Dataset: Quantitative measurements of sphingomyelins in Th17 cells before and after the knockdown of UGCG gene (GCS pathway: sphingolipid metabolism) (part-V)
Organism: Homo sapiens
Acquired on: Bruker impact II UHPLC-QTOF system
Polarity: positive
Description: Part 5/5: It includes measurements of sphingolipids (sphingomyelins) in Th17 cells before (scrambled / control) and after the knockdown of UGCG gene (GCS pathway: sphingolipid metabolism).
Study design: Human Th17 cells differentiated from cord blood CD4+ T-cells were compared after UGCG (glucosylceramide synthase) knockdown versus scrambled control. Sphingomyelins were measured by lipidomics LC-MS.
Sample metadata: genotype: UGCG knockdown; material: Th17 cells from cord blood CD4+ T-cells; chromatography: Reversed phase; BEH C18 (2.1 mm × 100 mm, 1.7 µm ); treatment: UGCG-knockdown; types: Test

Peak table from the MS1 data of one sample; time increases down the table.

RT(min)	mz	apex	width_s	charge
7.40	821.597	8.7e2	43	-
7.40	601.469	8.6e2	6	-
7.40	708.506	7.8e2	7	-
7.41	807.587	2.8e3	6	1
7.41	661.533	2.1e3	5	1
7.41	818.659	1.5e3	5	1
7.41	786.657	1.3e3	5	-
7.41	371.238	9.4e2	13	-
7.41	333.297	8.8e2	17	-
7.41	974.741	1.4e3	4	1
7.42	815.612	1.5e3	8	1
7.42	635.453	1.1e3	203	-
7.42	591.426	1.0e3	86	-
7.42	297.238	8.8e2	20	-
7.43	686.581	5.0e3	4	1
7.43	781.571	3.8e3	5	1
7.43	371.257	1.3e3	109	-
7.43	706.677	1.0e3	3	-
7.43	765.598	9.8e2	13	-
7.43	716.433	8.2e2	8	-
7.44	648.625	5.5e3	4	1
7.44	710.547	3.3e3	4	1
7.44	760.639	2.3e3	13	-
7.44	672.522	9.4e2	189	-
7.44	696.611	8.8e2	9	-
7.44	425.363	8.4e2	85	-
7.45	691.523	1.2e3	7	1
7.45	769.552	8.5e2	9	-
7.45	854.578	8.5e2	32	-
7.45	363.074	8.4e2	28	-
7.45	311.886	8.2e2	22	-
7.46	697.548	2.4e3	5	1
7.46	790.594	1.3e3	15	-
7.46	863.692	8.7e2	2	-
7.46	760.538	8.0e2	13	-
7.46	676.619	1.9e3	5	1
7.46	717.539	1.6e3	10	1
7.46	744.558	8.3e2	8	-
7.47	649.488	1.1e3	6	-
7.47	743.554	1.1e3	9	-
7.48	773.623	8.3e2	11	-
7.48	1030.694	8.0e2	31	-
7.49	651.484	2.1e3	7	1
7.49	692.652	1.1e3	5	1
7.49	1008.354	9.6e2	4	1
7.50	644.591	3.3e3	4	1
7.50	660.566	2.3e3	4	1
7.50	795.624	2.0e3	4	1
7.50	659.532	7.8e2	5	-
7.51	604.599	5.3e3	4	1
7.51	857.545	3.7e3	3	1
7.51	622.609	1.9e3	4	1
7.51	675.507	1.6e3	11	1
7.51	833.577	1.1e3	6	-
7.52	650.436	1.2e3	157	-
7.52	527.431	8.4e2	67	-
7.52	746.600	9.3e2	5	-
7.52	817.609	9.2e2	4	-
7.52	228.054	7.8e2	10	-
7.53	794.682	5.9e3	4	1
7.53	713.525	5.4e3	79	1
7.53	812.692	4.7e3	4	-
7.53	305.230	3.6e3	188	-
7.53	707.591	2.6e3	7	-
7.53	834.673	2.4e3	5	1
7.53	853.650	1.4e3	5	1
7.53	814.691	1.3e3	4	-
7.53	905.663	9.6e2	4	-
7.53	681.490	9.0e2	57	-
7.54	399.346	2.4e3	6	2
7.54	387.231	1.7e3	127	-
7.54	621.481	1.3e3	12	1
7.54	723.564	1.2e3	8	-
7.54	724.568	9.6e2	4	-
7.54	632.628	9.0e2	4	-
7.54	419.313	8.8e2	76	-
7.54	543.337	8.0e2	23	-
7.55	878.811	1.0e3	4	-
7.55	650.641	1.0e3	4	-
7.55	355.260	7.9e2	33	-
7.55	289.254	7.9e2	52	-
7.56	767.612	4.6e3	7	-
7.56	807.551	1.8e3	6	1
7.56	793.627	1.4e3	7	-
7.56	600.552	9.6e2	5	-
7.57	781.536	4.1e3	7	1
7.57	809.601	3.8e3	8	1
7.57	1027.162	2.7e3	4	1
7.57	777.575	9.8e2	21	-
7.57	631.618	7.4e2	3	-
7.57	1025.164	2.3e3	5	1
7.57	751.652	1.2e3	8	-
7.57	752.668	1.2e3	6	-
7.57	993.692	8.1e2	7	-
7.58	647.554	5.9e3	5	1
7.58	768.616	2.3e3	6	1
7.58	593.438	1.5e3	29	2
7.58	549.485	1.0e3	5	-
7.58	766.687	8.7e2	5	-
7.58	725.637	8.0e2	2	-
